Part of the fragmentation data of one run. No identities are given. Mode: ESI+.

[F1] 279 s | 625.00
89.060:25%;
100.112:20%;
112.112:23%;
114.092:22%;
133.086:61%;
149.023:78%;
152.063:22%;
165.071:25%;
177.112:23%;
199.031:44%;
200.071:56%;
201.047:36%;
208.112:70%;
211.112:89%;
227.070:27%;
229.123:33%;
279.094:35%;
279.162:63%;
285.132:18%;
294.186:45%;
296.201:40%;
297.191:23%;
305.100:21%;
315.195:56%;
328.191:36%;
329.177:31%;
335.125:48%;
396.253:47%;
408.194:38%;
465.267:69%;
479.247:42%;
499.230:52%;
527.416:30%;
599.401:32%;
621.383:100%;
622.387:28%

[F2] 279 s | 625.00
89.060:34%;
100.113:20%;
112.113:21%;
114.092:22%;
133.086:72%;
149.024:84%;
152.062:23%;
165.070:27%;
177.112:29%;
199.031:62%;
200.071:50%;
201.047:32%;
208.112:83%;
211.112:80%;
227.070:28%;
229.123:31%;
279.094:33%;
279.162:77%;
294.185:52%;
296.201:37%;
305.100:26%;
311.173:19%;
315.195:46%;
328.191:41%;
329.178:28%;
335.125:48%;
343.116:22%;
396.253:66%;
408.194:31%;
465.266:68%;
479.246:36%;
499.231:47%;
527.417:30%;
599.402:30%;
621.382:100%;
622.386:30%

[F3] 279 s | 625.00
89.060:31%;
100.113:17%;
114.092:17%;
133.087:72%;
149.024:80%;
152.063:18%;
165.070:24%;
177.112:27%;
199.031:63%;
200.071:38%;
201.047:33%;
208.112:70%;
209.117:17%;
211.112:48%;
227.071:23%;
229.122:17%;
279.094:29%;
279.162:60%;
294.186:43%;
296.201:26%;
305.100:28%;
315.195:27%;
328.191:24%;
329.177:23%;
335.125:38%;
343.116:19%;
396.254:76%;
397.255:20%;
465.267:53%;
479.247:31%;
491.227:18%;
499.230:27%;
527.416:20%;
599.402:25%;
621.384:100%;
622.387:30%

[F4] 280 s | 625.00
89.060:36%;
100.113:20%;
114.092:18%;
133.086:76%;
149.024:98%;
152.062:18%;
165.070:24%;
177.112:35%;
199.031:74%;
200.071:44%;
201.046:30%;
207.066:16%;
208.112:55%;
211.112:28%;
227.070:26%;
279.094:29%;
279.162:48%;
294.186:34%;
296.200:30%;
305.100:33%;
311.168:15%;
315.196:18%;
328.191:17%;
329.175:29%;
335.125:43%;
343.117:17%;
396.253:78%;
397.255:20%;
463.233:21%;
465.266:51%;
479.246:31%;
491.227:24%;
499.230:15%;
599.402:30%;
621.383:100%;
622.387:31%

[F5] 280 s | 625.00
89.060:47%;
100.112:24%;
114.092:17%;
133.086:98%;
149.023:100%;
152.062:18%;
165.070:29%;
177.113:46%;
199.031:92%;
200.070:55%;
201.048:30%;
208.112:41%;
211.113:17%;
221.137:15%;
227.071:33%;
247.053:17%;
255.244:26%;
279.094:24%;
279.162:25%;
294.185:22%;
296.201:27%;
305.100:36%;
311.166:19%;
329.175:38%;
335.125:51%;
396.253:56%;
397.254:16%;
463.233:31%;
465.266:62%;
479.246:37%;
481.261:16%;
491.227:35%;
525.288:23%;
599.401:24%;
621.383:92%;
622.387:29%

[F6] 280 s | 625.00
89.060:45%;
100.112:18%;
114.092:13%;
133.086:100%;
149.024:62%;
152.062:15%;
156.140:12%;
165.070:24%;
177.112:44%;
199.031:81%;
200.071:38%;
201.047:21%;
208.113:20%;
221.137:13%;
227.070:31%;
247.053:15%;
255.244:27%;
279.094:18%;
294.186:12%;
296.201:18%;
305.100:22%;
311.165:14%;
329.175:29%;
335.126:53%;
396.253:22%;
454.328:13%;
463.233:23%;
465.267:55%;
466.271:12%;
479.247:34%;
481.260:17%;
491.227:27%;
525.288:22%;
599.402:14%;
621.384:56%;
622.387:15%

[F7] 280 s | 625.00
89.060:47%;
100.112:17%;
133.086:100%;
149.024:41%;
152.062:14%;
156.139:10%;
165.070:22%;
177.112:46%;
199.031:79%;
200.071:24%;
201.047:14%;
208.112:14%;
221.137:12%;
227.070:34%;
247.052:15%;
255.244:26%;
265.164:11%;
279.094:13%;
296.201:12%;
305.101:13%;
320.102:12%;
329.176:20%;
335.126:57%;
346.202:10%;
454.328:13%;
463.234:17%;
465.266:60%;
466.272:12%;
479.246:39%;
481.259:18%;
491.229:18%;
493.226:14%;
525.288:24%;
569.314:11%;
621.384:39%;
622.387:11%

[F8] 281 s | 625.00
89.060:48%;
100.112:18%;
114.092:13%;
133.087:100%;
149.023:34%;
152.063:15%;
156.139:12%;
165.070:23%;
177.112:48%;
199.031:78%;
200.071:16%;
201.046:17%;
208.112:15%;
221.138:14%;
224.145:13%;
227.070:41%;
247.053:15%;
255.243:26%;
279.094:17%;
296.201:12%;
305.099:12%;
320.102:12%;
324.178:14%;
329.174:15%;
335.125:69%;
454.328:20%;
463.233:12%;
465.267:67%;
466.271:13%;
479.246:55%;
481.259:17%;
491.228:14%;
493.226:16%;
525.288:21%;
621.384:39%;
622.387:11%

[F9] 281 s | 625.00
89.060:46%;
100.112:23%;
114.092:19%;
133.087:100%;
149.024:48%;
152.062:17%;
165.071:30%;
177.112:48%;
191.071:14%;
199.031:89%;
200.071:14%;
201.048:30%;
207.066:14%;
208.113:26%;
224.143:23%;
227.071:53%;
227.107:15%;
247.053:17%;
255.243:24%;
279.093:27%;
294.185:15%;
310.180:17%;
320.103:15%;
324.179:27%;
335.125:77%;
365.194:14%;
454.328:52%;
465.267:100%;
466.270:19%;
479.246:91%;
480.250:17%;
481.257:18%;
493.227:24%;
525.288:20%;
621.383:47%;
622.387:14%

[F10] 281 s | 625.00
89.060:29%;
91.055:14%;
100.112:18%;
114.091:21%;
128.065:16%;
133.087:69%;
149.024:52%;
152.062:14%;
165.070:23%;
177.111:34%;
191.072:18%;
199.031:51%;
201.047:32%;
208.113:29%;
224.143:28%;
227.070:31%;
227.107:20%;
279.094:31%;
280.170:15%;
294.184:14%;
296.200:13%;
305.100:15%;
310.181:27%;
312.196:16%;
324.178:25%;
335.126:53%;
365.194:14%;
454.327:67%;
455.332:16%;
465.267:100%;
466.271:19%;
479.246:95%;
480.250:19%;
481.256:14%;
493.226:29%;
621.383:39%

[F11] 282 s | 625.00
84.960:11%;
89.060:16%;
100.112:14%;
114.092:21%;
133.087:36%;
149.023:51%;
165.070:15%;
177.109:20%;
191.071:15%;
199.031:15%;
201.047:28%;
207.066:13%;
208.113:28%;
224.143:18%;
227.070:13%;
227.107:18%;
239.107:14%;
279.093:26%;
294.186:11%;
305.100:14%;
310.180:24%;
312.195:16%;
324.179:16%;
335.125:21%;
348.217:20%;
354.207:11%;
365.194:13%;
454.327:52%;
455.331:12%;
465.267:100%;
466.272:20%;
479.246:82%;
480.250:17%;
493.226:27%;
562.393:13%;
621.383:23%

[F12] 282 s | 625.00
84.960:9%;
89.060:9%;
91.055:8%;
100.113:13%;
114.092:18%;
115.055:10%;
128.063:9%;
133.087:19%;
149.024:58%;
165.069:11%;
177.107:15%;
191.072:10%;
201.047:22%;
207.067:11%;
208.113:25%;
224.142:12%;
227.107:15%;
239.107:9%;
279.094:22%;
292.170:13%;
301.180:15%;
305.101:18%;
310.181:21%;
312.197:16%;
348.217:25%;
354.206:13%;
365.194:11%;
454.328:31%;
465.267:100%;
466.270:18%;
479.246:67%;
480.251:12%;
493.227:23%;
527.418:10%;
562.396:13%;
621.384:10%

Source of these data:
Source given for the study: cover crops
Preparation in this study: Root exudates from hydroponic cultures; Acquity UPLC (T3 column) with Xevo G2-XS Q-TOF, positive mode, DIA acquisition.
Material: root exudate
Method: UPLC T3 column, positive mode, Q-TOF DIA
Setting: hydroponic
Project: CoverCrop RootExudates LCMS/MS DIA
